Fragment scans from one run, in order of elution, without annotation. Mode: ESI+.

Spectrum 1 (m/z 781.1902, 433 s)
* 104.0782:13
* 167.0338:20
* 184.0515:19
* 198.9534:16
* 207.9774:13
* 223.0502:43
* 224.0439:17
* 225.0227:16
* 284.9962:34
* 286.9945:20
* 299.0497:92
* 300.0494:44
* 301.0488:41
* 343.0041:20
* 355.0602:126
* 356.0607:73
* 357.0590:111
* 358.0630:16
* 359.0188:57
* 359.0593:17
* 360.0211:37
* 361.0224:43
* 362.0189:13
* 371.0947:19
* 372.0951:35
* 373.0874:39
* 415.0302:16
* 429.0770:27
* 430.0811:13
* 431.0787:27
* 438.1863:15
* 447.1149:20
* 551.3278:17
* 781.1896:1000

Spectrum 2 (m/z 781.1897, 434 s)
* 124.0592:18
* 149.0207:15
* 167.0316:13
* 223.0483:40
* 224.0486:24
* 225.0283:20
* 226.0305:14
* 239.0787:24
* 281.0404:15
* 283.0347:16
* 284.9982:36
* 286.0009:20
* 286.9991:27
* 299.0497:46
* 300.0530:30
* 301.0502:60
* 303.0101:13
* 342.0119:17
* 344.0053:13
* 355.0628:122
* 356.0630:78
* 357.0597:98
* 358.0605:27
* 359.0177:51
* 360.0216:53
* 361.0171:63
* 371.0915:24
* 372.0903:22
* 373.0919:45
* 374.0842:12
* 430.0771:12
* 431.0867:25
* 432.0751:13
* 495.2529:14
* 551.3320:18
* 781.1896:1000

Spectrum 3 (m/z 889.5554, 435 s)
* 194.9852:14
* 645.3470:40
* 646.3525:25
* 803.4850:35
* 817.5018:14
* 887.5767:443
* 889.5570:1000

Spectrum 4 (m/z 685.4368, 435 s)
* 685.4372:1000

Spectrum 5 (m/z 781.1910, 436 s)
* 124.0585:15
* 223.0471:60
* 224.0468:25
* 225.0229:12
* 225.0436:16
* 227.0248:15
* 266.9908:14
* 268.9788:17
* 282.0379:19
* 283.0377:12
* 284.9983:55
* 285.9970:38
* 286.9898:20
* 298.0699:19
* 299.0510:75
* 300.0546:35
* 301.0484:27
* 342.0099:17
* 355.0627:98
* 356.0615:83
* 357.0576:126
* 358.0584:21
* 359.0194:46
* 360.0201:38
* 361.0171:31
* 362.0247:14
* 363.0176:12
* 371.0944:31
* 372.0920:28
* 373.0881:25
* 430.0895:22
* 431.0808:40
* 445.1202:11
* 551.3182:15
* 663.4568:14
* 781.1898:1000

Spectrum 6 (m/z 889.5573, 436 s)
* 194.9826:36
* 645.3434:35
* 646.3414:19
* 718.4728:19
* 739.4416:14
* 803.4771:16
* 804.4757:14
* 887.5731:369
* 889.5565:1000

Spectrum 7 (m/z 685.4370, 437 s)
* 311.2829:5
* 685.4380:1000

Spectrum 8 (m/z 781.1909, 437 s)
* 74.0119:26
* 124.0582:26
* 194.9839:34
* 223.0436:47
* 225.0293:33
* 284.9999:76
* 285.9929:26
* 286.9980:39
* 299.0509:64
* 300.0496:60
* 301.0446:73
* 341.0049:33
* 355.0641:65
* 356.0604:100
* 357.0603:84
* 358.0635:26
* 360.0163:39
* 431.0883:33
* 551.3317:36
* 607.3928:26
* 781.1929:1000

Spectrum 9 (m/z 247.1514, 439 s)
* 83.0281:76
* 107.0309:155
* 120.0532:50
* 124.0603:1000
* 125.0650:51
* 148.0633:285
* 165.0923:79

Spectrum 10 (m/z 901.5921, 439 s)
* 299.2437:19
* 314.2679:12
* 523.4667:12
* 631.3367:12
* 645.3467:72
* 646.3425:30
* 659.3627:28
* 660.3625:11
* 731.4872:25
* 739.4462:17
* 901.5905:1000

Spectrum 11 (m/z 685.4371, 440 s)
* 311.2855:11
* 685.4371:1000

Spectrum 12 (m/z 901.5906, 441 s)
* 194.9877:18
* 285.0052:13
* 355.0574:16
* 523.4698:15
* 645.3464:65
* 646.3416:22
* 659.3607:39
* 739.4600:19
* 767.4719:15
* 901.5916:1000

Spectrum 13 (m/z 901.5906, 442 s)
* 194.9856:15
* 216.9078:9
* 313.2627:11
* 359.0204:9
* 645.3439:61
* 646.3420:26
* 659.3644:34
* 660.3606:12
* 685.4244:10
* 739.4520:10
* 753.4580:9
* 899.5577:9
* 901.5918:1000

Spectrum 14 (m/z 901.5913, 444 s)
* 194.9833:21
* 645.3521:101
* 646.3527:26
* 659.3560:50
* 740.4475:21
* 753.4600:19
* 901.5887:1000

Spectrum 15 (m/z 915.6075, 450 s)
* 194.9847:9
* 328.2762:9
* 645.3499:73
* 646.3510:21
* 673.3785:24
* 674.3823:12
* 913.2339:8
* 915.6072:1000

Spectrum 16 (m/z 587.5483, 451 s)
* 123.0134:22
* 437.1879:31
* 558.0103:72
* 585.4371:31
* 586.0398:25
* 587.5466:1000

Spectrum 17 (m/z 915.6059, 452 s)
* 194.9826:16
* 645.3465:62
* 646.3432:12
* 673.3762:36
* 855.2006:12
* 857.2068:17
* 915.6055:1000

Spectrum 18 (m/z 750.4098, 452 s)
* 509.4567:33
* 709.3820:1000
* 710.3842:398
* 711.3830:620
* 712.3826:229
* 713.3958:35

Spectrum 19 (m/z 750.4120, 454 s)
* 194.9839:42
* 709.3829:1000
* 710.3873:496
* 711.3820:572
* 712.3821:218
* 713.3906:44

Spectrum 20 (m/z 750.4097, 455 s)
* 709.3815:1000
* 710.3866:401
* 711.3806:539
* 712.3829:183

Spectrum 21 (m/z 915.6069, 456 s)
* 194.9836:33
* 299.2507:18
* 365.0934:21
* 645.3497:69
* 646.3576:31
* 673.3766:19
* 746.5024:17
* 753.4692:18
* 855.2136:43
* 856.2131:47
* 857.2227:22
* 915.6078:1000

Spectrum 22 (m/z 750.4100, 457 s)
* 709.3818:1000
* 710.3859:445
* 711.3822:527
* 712.3834:196

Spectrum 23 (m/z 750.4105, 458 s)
* 194.9838:37
* 709.3824:1000
* 710.3854:445
* 711.3818:599
* 712.3812:176

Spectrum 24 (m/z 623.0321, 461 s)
* 269.9239:45
* 287.9351:46
* 289.9307:59
* 331.9422:113
* 333.9409:40
* 351.9508:50
* 353.9462:47
* 373.9574:42
* 391.9670:41
* 393.9639:224
* 413.9689:144
* 415.9661:151
* 455.9838:203
* 457.9781:55
* 475.9897:232
* 477.9851:374
* 540.0037:1000
* 541.0085:100
* 558.0152:321
* 623.0313:962

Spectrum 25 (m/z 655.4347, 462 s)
* 107.9402:30
* 255.1206:32
* 443.2854:30
* 445.2664:270
* 446.2740:71
* 460.2915:771
* 461.2923:324
* 462.2966:43
* 478.2992:31
* 653.2842:25
* 655.4344:1000

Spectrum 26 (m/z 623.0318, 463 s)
* 269.9217:57
* 289.9309:71
* 290.9130:45
* 291.9267:40
* 329.9478:47
* 331.9444:115
* 333.9394:60
* 351.9515:80
* 352.9330:39
* 353.9466:40
* 373.9592:39
* 393.9628:262
* 395.9600:42
* 413.9734:131
* 415.9677:151
* 455.9832:202
* 457.9785:69
* 475.9904:215
* 477.9865:380
* 540.0046:1000
* 541.0092:86
* 558.0155:335
* 559.0141:43
* 623.0314:866

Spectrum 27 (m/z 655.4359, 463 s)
* 228.1302:31
* 443.2858:34
* 445.2661:265
* 446.2748:72
* 460.2911:766
* 461.2939:299
* 478.2986:30
* 655.4340:1000

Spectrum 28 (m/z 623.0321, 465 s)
* 269.9241:49
* 274.9195:43
* 289.9324:56
* 290.9140:54
* 291.9255:46
* 311.9386:39
* 331.9445:115
* 333.9408:49
* 351.9515:91
* 353.9474:39
* 391.9671:39
* 393.9640:237
* 395.9594:53
* 413.9711:156
* 415.9669:134
* 455.9824:229
* 457.9815:61
* 475.9910:188
* 477.9850:362
* 478.9801:49
* 540.0041:1000
* 541.0082:100
* 558.0140:340
* 559.0195:42
* 623.0312:908

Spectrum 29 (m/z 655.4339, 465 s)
* 228.1333:35
* 445.2667:336
* 446.2679:70
* 460.2909:1000
* 461.2947:269
* 462.2966:66
* 655.4342:956

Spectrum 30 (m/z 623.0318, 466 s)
* 289.9305:62
* 291.9270:44
* 311.9359:50
* 331.9432:131
* 351.9505:103
* 373.9552:49
* 393.9640:263
* 395.9580:57
* 413.9726:148
* 415.9653:144
* 455.9833:224
* 457.9803:67
* 475.9900:192
* 477.9846:461
* 540.0034:1000
* 541.0068:121
* 558.0150:327
* 623.0315:989

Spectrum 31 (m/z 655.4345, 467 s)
* 255.1217:44
* 417.2322:51
* 445.2676:247
* 446.2717:70
* 447.2788:33
* 460.2908:882
* 461.2944:292
* 462.2953:69
* 655.4328:1000

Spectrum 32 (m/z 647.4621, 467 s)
* 107.9372:19
* 147.0939:69
* 161.1102:20
* 184.8704:33
* 216.9064:23
* 291.1006:83
* 309.1183:20
* 347.1690:143
* 348.1713:68
* 385.2266:25
* 403.2286:27
* 404.2323:30
* 441.2853:178
* 442.2927:77
* 591.3969:47
* 592.4030:19
* 608.4244:42
* 629.0865:20
* 644.6085:22
* 645.5575:61
* 647.4592:1000

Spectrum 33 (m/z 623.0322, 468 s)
* 125.9646:48
* 289.9305:83
* 291.9283:44
* 331.9444:108
* 333.9385:43
* 351.9528:84
* 353.9495:50
* 373.9557:40
* 393.9637:226
* 413.9727:147
* 415.9650:113
* 455.9819:185
* 457.9798:71
* 475.9908:221
* 477.9858:348
* 478.9843:41
* 540.0042:1000
* 541.0065:94
* 558.0158:353
* 623.0317:856

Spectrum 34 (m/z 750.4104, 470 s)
* 693.3499:32
* 709.3828:1000
* 710.3851:454
* 711.3829:522
* 712.3839:195
* 713.3845:34

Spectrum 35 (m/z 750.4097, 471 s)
* 709.3823:1000
* 710.3857:470
* 711.3824:530
* 712.3845:217
* 713.3884:36

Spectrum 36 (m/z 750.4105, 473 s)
* 709.3817:1000
* 710.3862:478
* 711.3826:577
* 712.3864:207
* 713.3914:33

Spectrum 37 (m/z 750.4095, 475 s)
* 709.3828:1000
* 710.3856:470
* 711.3835:517
* 712.3849:193

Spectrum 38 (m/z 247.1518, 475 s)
* 83.0277:35
* 107.0311:49
* 120.0551:37
* 124.0603:1000
* 125.0623:41
* 148.0628:310
* 165.0914:115

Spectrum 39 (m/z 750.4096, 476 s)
* 709.3825:1000
* 710.3854:488
* 711.3828:582
* 712.3850:189
* 713.3859:37

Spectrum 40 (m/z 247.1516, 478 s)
* 83.0267:61
* 107.0314:105
* 124.0602:1000
* 125.0634:43
* 148.0633:242
* 165.0916:79

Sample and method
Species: Staphylococcus sp.
Acquired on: impact HD
Study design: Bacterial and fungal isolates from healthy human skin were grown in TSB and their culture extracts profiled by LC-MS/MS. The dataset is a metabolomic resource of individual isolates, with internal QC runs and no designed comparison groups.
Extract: SPE HLB, 100% MeOH elution
Medium: TSB
Setting: human skin isolate
Material: culture extract of skin isolate
Project: Human Skin Microbiome Isolates
